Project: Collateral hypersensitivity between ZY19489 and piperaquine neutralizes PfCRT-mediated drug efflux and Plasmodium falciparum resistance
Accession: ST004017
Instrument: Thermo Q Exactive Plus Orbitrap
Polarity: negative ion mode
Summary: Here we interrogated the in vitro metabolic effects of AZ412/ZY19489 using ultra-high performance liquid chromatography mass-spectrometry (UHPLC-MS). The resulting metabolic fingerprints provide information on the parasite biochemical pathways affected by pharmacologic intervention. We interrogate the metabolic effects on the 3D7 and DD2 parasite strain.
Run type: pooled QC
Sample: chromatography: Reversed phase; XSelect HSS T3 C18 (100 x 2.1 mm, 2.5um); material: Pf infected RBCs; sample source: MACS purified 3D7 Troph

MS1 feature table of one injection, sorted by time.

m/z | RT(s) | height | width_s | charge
477.318 | 1281 | 1.9e5 | 5 | -
615.172 | 1281 | 1.4e5 | 12 | 1
468.363 | 1281 | 5.9e4 | 8 | -
416.313 | 1282 | 2.4e5 | 6 | -
378.339 | 1282 | 2.2e5 | 6 | 1
471.418 | 1282 | 8.4e4 | 19 | -
467.281 | 1282 | 6.0e4 | 5 | -
424.345 | 1282 | 4.9e5 | 6 | 1
528.476 | 1282 | 3.1e5 | 6 | 1
393.314 | 1282 | 3.0e5 | 8 | 1
748.525 | 1282 | 2.0e5 | 61 | -
397.381 | 1282 | 1.5e5 | 8 | -
368.282 | 1282 | 1.3e5 | 18 | -
466.392 | 1282 | 1.1e5 | 6 | -
476.321 | 1282 | 9.1e4 | 5 | -
313.251 | 1282 | 8.1e4 | 5 | -
460.377 | 1282 | 7.7e4 | 7 | -
676.180 | 1282 | 7.1e4 | 4 | -
504.432 | 1282 | 6.6e4 | 5 | -
511.377 | 1283 | 1.2e5 | 9 | -
299.224 | 1283 | 8.2e4 | 13 | -
433.330 | 1283 | 7.0e4 | 6 | -
669.299 | 1283 | 6.1e4 | 4 | -
403.298 | 1283 | 3.1e5 | 6 | 1
371.329 | 1283 | 1.9e5 | 9 | 1
455.270 | 1283 | 5.9e4 | 5 | -
306.209 | 1284 | 4.1e5 | 5 | 1
415.356 | 1284 | 2.4e5 | 8 | 1
579.476 | 1284 | 1.6e5 | 15 | 1
499.341 | 1284 | 9.9e4 | 9 | -
445.322 | 1284 | 3.1e5 | 8 | 1
471.346 | 1284 | 1.3e5 | 22 | -
361.272 | 1284 | 7.9e4 | 5 | -
475.296 | 1284 | 6.2e4 | 14 | -
431.314 | 1285 | 5.9e5 | 5 | 1
269.213 | 1285 | 5.4e5 | 5 | 1
465.335 | 1285 | 4.7e5 | 6 | 1
407.270 | 1285 | 3.0e5 | 5 | 1
537.393 | 1285 | 1.3e5 | 15 | 1
792.723 | 1285 | 6.3e4 | 4 | -
810.532 | 1286 | 3.2e5 | 68 | 1
403.275 | 1286 | 2.5e5 | 11 | -
417.298 | 1286 | 9.1e4 | 6 | -
405.272 | 1286 | 7.7e4 | 11 | -
510.418 | 1286 | 6.1e4 | 6 | -
425.304 | 1286 | 5.9e5 | 6 | 1
519.401 | 1286 | 3.8e5 | 7 | 1
518.404 | 1286 | 2.0e5 | 7 | -
416.303 | 1286 | 8.5e4 | 8 | -
299.260 | 1287 | 6.9e5 | 8 | 1
474.398 | 1287 | 5.1e5 | 6 | -
317.252 | 1287 | 4.6e5 | 8 | 1
509.364 | 1287 | 3.8e5 | 7 | 1
495.380 | 1287 | 2.9e5 | 7 | 1
470.398 | 1287 | 1.6e5 | 7 | 1
316.255 | 1287 | 1.1e5 | 8 | -
540.440 | 1287 | 1.1e5 | 22 | -
449.353 | 1287 | 1.1e5 | 7 | -
769.505 | 1287 | 1.0e5 | 38 | 1
374.256 | 1287 | 1.0e5 | 6 | -
306.245 | 1287 | 9.9e4 | 6 | -
406.304 | 1287 | 9.9e4 | 5 | 1
473.398 | 1287 | 6.3e4 | 13 | -
364.299 | 1287 | 6.2e4 | 4 | -
407.330 | 1287 | 4.9e5 | 6 | 1
337.207 | 1287 | 3.7e5 | 5 | 1
404.307 | 1287 | 3.4e5 | 5 | -
428.351 | 1287 | 3.0e5 | 6 | 1
351.222 | 1287 | 8.5e4 | 11 | -
361.189 | 1287 | 8.3e4 | 5 | -
502.388 | 1287 | 7.0e4 | 6 | -
363.267 | 1287 | 6.8e4 | 9 | -
360.263 | 1287 | 6.7e4 | 7 | -
376.287 | 1287 | 6.3e4 | 9 | -
361.259 | 1288 | 1.3e5 | 9 | -
337.238 | 1288 | 1.0e5 | 9 | -
327.255 | 1288 | 5.8e4 | 5 | -
526.461 | 1289 | 6.3e5 | 8 | 1
486.393 | 1289 | 1.6e5 | 43 | -
539.445 | 1289 | 7.0e4 | 13 | -
373.264 | 1289 | 3.2e5 | 8 | 1
441.335 | 1289 | 3.2e5 | 8 | 1
412.320 | 1289 | 1.4e5 | 5 | -
469.403 | 1290 | 2.5e5 | 11 | -
431.306 | 1290 | 7.3e4 | 9 | -
424.328 | 1290 | 6.3e4 | 19 | -
307.196 | 1290 | 5.0e5 | 5 | 1
597.307 | 1290 | 1.2e5 | 5 | 1
466.319 | 1290 | 7.7e4 | 7 | -
573.375 | 1290 | 7.5e4 | 5 | -
653.304 | 1291 | 4.3e5 | 5 | 1
334.241 | 1291 | 2.3e5 | 9 | -
495.346 | 1291 | 2.3e5 | 7 | 1
378.249 | 1291 | 2.0e5 | 5 | -
304.229 | 1291 | 1.6e5 | 6 | -
377.253 | 1291 | 1.0e5 | 5 | -
507.382 | 1291 | 7.7e4 | 15 | -
477.312 | 1291 | 6.1e4 | 14 | -
401.340 | 1292 | 2.6e5 | 7 | 1
346.240 | 1292 | 2.2e5 | 6 | 1
485.223 | 1292 | 1.1e5 | 14 | -
309.256 | 1292 | 8.8e4 | 8 | -
501.356 | 1292 | 7.1e4 | 15 | -
470.406 | 1292 | 6.2e4 | 10 | -
556.472 | 1292 | 6.2e4 | 14 | -
487.264 | 1292 | 1.2e5 | 5 | -
489.279 | 1292 | 1.0e5 | 6 | -
330.266 | 1292 | 7.8e4 | 7 | -
533.361 | 1292 | 7.1e4 | 67 | -
355.298 | 1293 | 5.8e5 | 7 | 1
332.225 | 1293 | 1.4e5 | 9 | -
485.434 | 1293 | 1.4e5 | 20 | 1
448.309 | 1293 | 1.2e5 | 9 | 1
297.256 | 1293 | 5.8e4 | 6 | -
357.314 | 1294 | 1.7e5 | 7 | 1
522.285 | 1294 | 8.9e4 | 5 | -
418.293 | 1294 | 7.2e4 | 5 | -
554.456 | 1295 | 2.3e5 | 7 | 1
417.335 | 1295 | 1.4e5 | 9 | -
349.251 | 1295 | 1.1e5 | 7 | -
409.273 | 1295 | 7.1e4 | 7 | -
473.340 | 1295 | 6.9e4 | 32 | 1
468.335 | 1295 | 6.4e4 | 8 | -
429.371 | 1295 | 6.1e4 | 28 | -
333.209 | 1295 | 6.8e4 | 5 | -
342.266 | 1296 | 1.2e5 | 7 | -
421.346 | 1296 | 5.8e4 | 25 | -
339.303 | 1296 | 2.7e5 | 6 | 1
403.319 | 1296 | 1.4e5 | 44 | 1
611.156 | 1296 | 1.2e5 | 5 | 1
500.409 | 1296 | 9.9e4 | 9 | -
459.325 | 1296 | 8.5e4 | 9 | -
483.275 | 1297 | 9.3e4 | 5 | -
552.403 | 1297 | 7.3e4 | 55 | -
400.327 | 1297 | 6.4e4 | 21 | -
783.698 | 1297 | 6.3e4 | 4 | -
596.575 | 1297 | 1.5e5 | 9 | 1
290.213 | 1297 | 1.0e5 | 5 | -
344.282 | 1297 | 9.2e4 | 5 | -
560.412 | 1297 | 6.0e4 | 5 | -
532.420 | 1298 | 4.6e5 | 6 | -
877.773 | 1298 | 1.7e5 | 5 | 1
458.406 | 1298 | 1.3e5 | 7 | -
433.357 | 1298 | 1.3e5 | 7 | 1
759.668 | 1298 | 1.1e5 | 6 | 1
561.408 | 1298 | 8.2e4 | 5 | -
772.525 | 1298 | 7.7e4 | 40 | -
493.402 | 1298 | 6.8e4 | 12 | -
775.553 | 1298 | 6.6e4 | 85 | -
855.791 | 1299 | 3.9e5 | 5 | 1
271.229 | 1299 | 3.8e5 | 6 | 1
485.351 | 1299 | 1.3e5 | 7 | 1
625.339 | 1299 | 1.0e5 | 6 | 1
405.314 | 1299 | 7.0e4 | 11 | -
823.765 | 1299 | 5.8e4 | 6 | -
381.233 | 1299 | 2.2e5 | 5 | 1
459.337 | 1299 | 2.2e5 | 5 | 1
503.425 | 1299 | 1.4e5 | 6 | 1
441.407 | 1299 | 1.3e5 | 6 | -
428.379 | 1299 | 5.8e4 | 4 | -
463.369 | 1300 | 7.8e4 | 6 | -
346.242 | 1300 | 6.8e5 | 5 | 1
390.249 | 1300 | 3.7e5 | 5 | 1
389.253 | 1300 | 1.7e5 | 4 | -
416.284 | 1300 | 1.4e5 | 9 | -
442.366 | 1300 | 1.3e5 | 6 | 1
420.278 | 1300 | 1.3e5 | 13 | -
313.240 | 1300 | 1.2e5 | 15 | -
366.228 | 1300 | 1.1e5 | 5 | -
456.335 | 1300 | 6.4e4 | 11 | -
345.245 | 1301 | 1.5e5 | 4 | -
380.213 | 1301 | 1.0e5 | 5 | -
510.429 | 1301 | 7.5e4 | 6 | -
460.291 | 1301 | 6.1e4 | 8 | -
451.356 | 1302 | 1.6e5 | 11 | 1
392.265 | 1302 | 5.9e4 | 5 | -
286.240 | 1302 | 3.4e5 | 7 | 1
395.245 | 1302 | 1.7e5 | 5 | -
431.342 | 1302 | 1.6e5 | 14 | 1
373.272 | 1302 | 1.5e5 | 6 | -
452.340 | 1302 | 9.1e4 | 17 | -
380.282 | 1302 | 7.6e4 | 7 | -
501.336 | 1302 | 6.7e4 | 14 | -
370.309 | 1302 | 6.5e4 | 5 | -
348.258 | 1302 | 6.4e4 | 5 | -
369.302 | 1302 | 5.8e4 | 14 | -
338.272 | 1303 | 1.9e5 | 7 | 1
481.366 | 1303 | 1.9e5 | 11 | 1
528.476 | 1303 | 1.7e5 | 17 | 1
393.350 | 1303 | 6.7e4 | 26 | -
614.514 | 1303 | 6.6e4 | 12 | -
597.307 | 1303 | 3.1e5 | 5 | 1
478.319 | 1304 | 1.2e5 | 5 | 1
500.372 | 1305 | 1.0e5 | 32 | -
507.346 | 1305 | 1.2e5 | 7 | 1
471.336 | 1305 | 6.7e4 | 6 | -
474.398 | 1306 | 5.7e5 | 5 | -
509.364 | 1306 | 5.6e5 | 5 | 1
495.380 | 1306 | 4.1e5 | 6 | 1
499.341 | 1306 | 7.9e4 | 7 | -
827.760 | 1306 | 6.9e4 | 4 | 1
519.401 | 1306 | 4.5e5 | 5 | 1
518.405 | 1306 | 2.1e5 | 5 | -
373.264 | 1306 | 1.9e5 | 8 | 1
425.260 | 1306 | 1.3e5 | 5 | -
751.672 | 1306 | 6.8e4 | 5 | 1
462.350 | 1306 | 5.9e4 | 13 | -
606.451 | 1306 | 5.9e4 | 7 | -
455.424 | 1307 | 4.4e5 | 6 | 1
511.450 | 1307 | 1.5e5 | 23 | -
517.441 | 1307 | 8.2e4 | 6 | -
483.346 | 1308 | 4.8e5 | 7 | 1
272.224 | 1308 | 4.5e5 | 6 | 1
522.286 | 1308 | 2.4e5 | 5 | 1
433.276 | 1308 | 1.0e5 | 8 | -
399.305 | 1308 | 6.0e5 | 10 | -
398.309 | 1308 | 1.4e5 | 9 | -
419.291 | 1308 | 1.1e5 | 10 | -
471.419 | 1308 | 7.0e4 | 8 | -
428.315 | 1309 | 4.6e5 | 7 | 1
459.338 | 1309 | 2.6e5 | 5 | 1
554.492 | 1309 | 2.4e5 | 10 | 1
559.435 | 1309 | 9.7e4 | 7 | -
427.356 | 1309 | 7.2e4 | 18 | -
416.303 | 1309 | 6.6e4 | 7 | -
397.334 | 1309 | 5.8e4 | 23 | -
535.450 | 1309 | 6.0e4 | 13 | -
509.290 | 1309 | 6.0e4 | 9 | -
421.322 | 1309 | 5.9e4 | 6 | -
472.414 | 1309 | 5.9e4 | 9 | -
443.313 | 1310 | 1.4e5 | 15 | -
442.316 | 1310 | 7.0e4 | 13 | -
531.457 | 1311 | 5.2e5 | 9 | 1
478.392 | 1311 | 1.6e5 | 7 | 1
447.363 | 1311 | 1.4e5 | 5 | -
565.427 | 1311 | 1.2e5 | 9 | 1
551.443 | 1311 | 1.0e5 | 8 | -
459.326 | 1311 | 8.9e4 | 7 | -
492.408 | 1311 | 3.8e5 | 7 | 1
427.319 | 1311 | 1.6e5 | 14 | 1
530.461 | 1311 | 1.4e5 | 9 | -
359.293 | 1311 | 1.4e5 | 16 | 1
496.377 | 1311 | 7.4e4 | 7 | -
575.464 | 1311 | 7.2e4 | 9 | -
529.343 | 1312 | 6.9e4 | 7 | -
304.229 | 1312 | 2.4e5 | 5 | 1
388.288 | 1312 | 7.4e4 | 7 | -
553.388 | 1312 | 6.0e4 | 11 | -
425.304 | 1314 | 1.3e5 | 7 | 1
365.282 | 1314 | 9.4e4 | 9 | -
382.298 | 1314 | 5.6e5 | 6 | 1
299.260 | 1314 | 1.2e5 | 6 | -
412.309 | 1314 | 1.1e5 | 11 | 1
445.359 | 1315 | 7.2e4 | 6 | -
351.223 | 1315 | 2.7e5 | 6 | 1
630.526 | 1315 | 1.0e5 | 12 | -
447.326 | 1315 | 7.0e4 | 7 | -
510.418 | 1316 | 7.9e4 | 8 | -
538.461 | 1316 | 5.9e4 | 13 | -
521.398 | 1317 | 2.0e5 | 7 | 1
346.240 | 1317 | 1.9e5 | 6 | 1
501.357 | 1317 | 1.4e5 | 6 | 1
653.304 | 1317 | 8.5e4 | 6 | 1
477.312 | 1317 | 5.9e4 | 6 | -
484.378 | 1317 | 4.1e5 | 7 | 1
476.280 | 1317 | 2.3e5 | 7 | 1
500.325 | 1317 | 1.8e5 | 7 | 1
485.362 | 1318 | 3.9e5 | 7 | 1
297.245 | 1318 | 2.3e5 | 6 | 1
406.346 | 1318 | 1.8e5 | 10 | 1
408.314 | 1319 | 1.4e5 | 9 | 1
321.212 | 1319 | 3.6e5 | 5 | 1
434.293 | 1319 | 1.5e5 | 7 | 1
365.269 | 1319 | 6.0e4 | 13 | -
455.351 | 1320 | 2.9e5 | 7 | 1
444.346 | 1320 | 1.1e5 | 7 | -
374.293 | 1320 | 8.2e4 | 6 | -
481.283 | 1320 | 7.8e4 | 7 | -
431.306 | 1320 | 6.6e4 | 7 | -
344.287 | 1320 | 6.3e4 | 13 | -
343.298 | 1320 | 5.8e4 | 16 | -
345.283 | 1320 | 3.0e5 | 12 | -
376.324 | 1320 | 7.5e4 | 8 | -
389.291 | 1320 | 6.9e4 | 11 | -
338.271 | 1321 | 1.1e5 | 7 | -
336.256 | 1321 | 9.3e4 | 7 | -
427.375 | 1322 | 1.3e5 | 5 | -
539.444 | 1322 | 6.8e4 | 14 | -
363.223 | 1322 | 1.1e5 | 5 | -
346.287 | 1322 | 6.0e4 | 12 | -
317.213 | 1323 | 3.4e5 | 16 | 1
532.420 | 1323 | 4.2e5 | 6 | -
327.255 | 1323 | 2.7e5 | 19 | 1
498.356 | 1323 | 1.4e5 | 6 | -
503.425 | 1323 | 1.3e5 | 6 | 1
391.311 | 1323 | 8.2e4 | 11 | -
560.412 | 1323 | 7.9e4 | 5 | -
586.518 | 1323 | 6.5e4 | 8 | 1
855.791 | 1324 | 3.6e5 | 5 | 1
877.773 | 1324 | 2.2e5 | 5 | 1
485.351 | 1324 | 1.4e5 | 7 | 1
625.339 | 1324 | 1.2e5 | 6 | 1
561.408 | 1324 | 9.1e4 | 5 | -
428.378 | 1324 | 7.5e4 | 5 | -
759.668 | 1324 | 1.6e5 | 6 | 1
373.309 | 1324 | 1.0e5 | 10 | -
463.369 | 1324 | 8.0e4 | 6 | -
493.401 | 1324 | 7.1e4 | 7 | -
427.409 | 1325 | 1.6e5 | 7 | 1
783.698 | 1326 | 6.4e4 | 4 | 1
299.260 | 1326 | 1.1e5 | 7 | -
570.524 | 1326 | 7.8e4 | 10 | 1
458.354 | 1326 | 7.2e4 | 7 | -
482.398 | 1327 | 1.6e5 | 7 | 1
517.441 | 1327 | 7.3e4 | 7 | -
391.276 | 1327 | 5.6e5 | 6 | 1
411.325 | 1327 | 3.3e5 | 8 | 1
455.423 | 1327 | 2.7e5 | 6 | 1
354.266 | 1327 | 1.9e5 | 7 | 1
861.553 | 1327 | 1.2e5 | 50 | 1
477.335 | 1327 | 8.2e4 | 7 | -
329.192 | 1327 | 7.0e4 | 5 | -
401.304 | 1328 | 1.5e5 | 7 | 1
447.338 | 1329 | 4.5e5 | 7 | 1
414.288 | 1329 | 2.4e5 | 7 | 1
395.249 | 1329 | 1.8e5 | 5 | 1
339.303 | 1329 | 1.3e5 | 8 | 1
343.267 | 1330 | 1.9e5 | 10 | 1
365.282 | 1330 | 7.9e4 | 7 | -
508.403 | 1330 | 6.6e4 | 12 | -
363.253 | 1330 | 6.4e4 | 9 | -
474.357 | 1330 | 6.1e4 | 7 | -
321.245 | 1330 | 7.5e4 | 6 | -
457.403 | 1331 | 6.4e5 | 7 | 1
395.366 | 1331 | 5.6e5 | 8 | 1
431.342 | 1331 | 1.7e5 | 9 | 1
433.358 | 1331 | 8.1e4 | 7 | -
497.398 | 1332 | 2.3e5 | 7 | 1
297.245 | 1332 | 2.0e5 | 6 | 1
444.346 | 1332 | 1.4e5 | 7 | 1
327.303 | 1332 | 8.1e4 | 7 | -
286.240 | 1332 | 1.6e5 | 7 | 1
466.367 | 1332 | 1.5e5 | 6 | 1
483.382 | 1333 | 6.0e5 | 7 | 1
507.419 | 1333 | 1.2e5 | 20 | 1
571.446 | 1333 | 8.7e4 | 6 | -
589.407 | 1333 | 6.8e4 | 6 | -
459.398 | 1334 | 1.3e5 | 6 | 1
470.398 | 1334 | 5.9e4 | 11 | -
469.403 | 1334 | 5.0e5 | 6 | 1
578.493 | 1334 | 1.9e5 | 10 | 1
441.408 | 1334 | 1.3e5 | 14 | 1
445.359 | 1334 | 1.0e5 | 6 | -
478.392 | 1335 | 2.8e5 | 7 | 1
459.383 | 1335 | 1.4e5 | 11 | 1
447.346 | 1335 | 9.2e4 | 6 | -
430.370 | 1335 | 6.7e4 | 7 | -
380.283 | 1335 | 2.0e5 | 7 | 1
435.361 | 1336 | 1.7e5 | 6 | 1
582.451 | 1336 | 1.1e5 | 10 | 1
472.378 | 1337 | 1.5e5 | 9 | 1
357.314 | 1337 | 1.1e5 | 14 | -
363.280 | 1337 | 6.8e4 | 7 | -
439.276 | 1338 | 1.1e5 | 6 | -
446.276 | 1338 | 6.0e4 | 6 | -
387.325 | 1339 | 6.3e5 | 13 | 1
460.321 | 1339 | 1.6e5 | 6 | 1
424.271 | 1339 | 8.2e4 | 6 | -
454.356 | 1339 | 3.6e5 | 6 | 1
430.331 | 1339 | 2.0e5 | 8 | 1
380.263 | 1339 | 1.6e5 | 6 | 1
326.272 | 1339 | 1.4e5 | 6 | 1
299.260 | 1340 | 1.2e5 | 6 | -
469.440 | 1340 | 3.7e5 | 6 | 1
510.419 | 1340 | 1.7e5 | 8 | 1
531.457 | 1340 | 8.9e4 | 6 | 1
403.320 | 1340 | 7.6e4 | 8 | -
407.366 | 1341 | 1.2e5 | 10 | 1
371.330 | 1341 | 7.4e4 | 7 | -
512.482 | 1342 | 7.9e4 | 7 | 1
464.340 | 1342 | 9.4e4 | 6 | -
532.391 | 1342 | 7.0e4 | 7 | -
492.408 | 1343 | 6.5e5 | 8 | 1
429.372 | 1344 | 3.1e5 | 10 | 1
483.302 | 1344 | 6.2e4 | 6 | -
527.464 | 1344 | 2.5e5 | 10 | 1
341.282 | 1344 | 2.0e5 | 7 | 1
433.358 | 1344 | 1.0e5 | 7 | 1
299.203 | 1345 | 3.7e5 | 6 | 1
440.351 | 1345 | 5.8e4 | 7 | -
441.372 | 1345 | 6.5e5 | 8 | 1
289.220 | 1345 | 3.7e5 | 6 | 1
417.327 | 1345 | 3.1e5 | 8 | 1
288.224 | 1345 | 9.7e4 | 6 | -
323.191 | 1345 | 9.3e4 | 6 | -
332.231 | 1345 | 9.1e4 | 6 | -
361.221 | 1345 | 8.7e4 | 6 | -
333.228 | 1346 | 1.9e5 | 6 | -
309.206 | 1346 | 1.7e5 | 6 | 1
426.325 | 1346 | 9.4e4 | 10 | 1
381.350 | 1346 | 7.8e4 | 8 | -
579.309 | 1347 | 2.2e5 | 6 | -
555.288 | 1347 | 1.6e5 | 6 | -
649.249 | 1347 | 1.5e5 | 6 | -
578.313 | 1347 | 1.1e5 | 6 | -
947.577 | 1347 | 6.3e4 | 4 | 1
298.240 | 1347 | 6.2e4 | 6 | -
